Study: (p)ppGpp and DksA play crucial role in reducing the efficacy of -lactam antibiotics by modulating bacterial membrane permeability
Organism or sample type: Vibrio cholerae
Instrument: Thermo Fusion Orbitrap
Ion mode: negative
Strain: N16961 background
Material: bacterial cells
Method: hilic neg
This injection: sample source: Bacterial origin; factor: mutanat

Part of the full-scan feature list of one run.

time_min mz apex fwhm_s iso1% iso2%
2.48 265.866 8.6e3 21 - -
2.48 341.796 6.1e3 11 - -
2.48 152.884 5.4e3 14 - -
2.51 318.873 5.4e4 20 - -
2.51 217.003 5.0e4 30 - -
2.51 482.559 4.5e4 30 - -
2.51 318.720 3.9e4 32 - -
2.51 302.899 3.8e4 20 - -
2.51 232.083 3.7e4 9 - -
2.51 304.896 3.6e4 18 - -
2.51 322.868 2.4e4 20 - -
2.51 218.983 2.3e4 11 - -
2.51 300.193 2.2e4 9 - -
2.51 404.632 2.1e4 30 - -
2.51 434.004 2.1e4 25 - -
2.51 238.072 1.9e4 7 - -
2.51 181.027 1.6e4 7 - -
2.51 554.495 1.6e4 30 - -
2.51 195.087 1.6e4 14 - -
2.51 320.717 1.5e4 30 - -
2.51 486.554 1.5e4 30 - -
2.51 99.045 1.5e4 12 - -
2.51 244.941 1.4e4 14 - -
2.51 157.908 1.4e4 12 - -
2.51 240.065 1.4e4 27 - -
2.51 478.565 1.4e4 30 - -
2.51 118.918 1.4e4 51 - -
2.51 234.976 1.2e4 34 - -
2.51 412.622 1.2e4 28 - -
2.51 336.170 1.1e4 7 - -
2.51 201.802 9.7e3 30 - -
2.51 130.996 7.6e3 14 - -
2.51 158.995 7.6e3 14 - -
2.51 267.072 7.3e3 18 - -
2.51 552.498 7.1e3 7 - -
2.51 391.021 6.6e3 28 - -
2.51 339.799 6.3e3 18 - -
2.51 327.972 6.1e3 16 - -
2.51 203.056 5.8e3 9 - -
2.54 406.630 5.2e4 30 - -
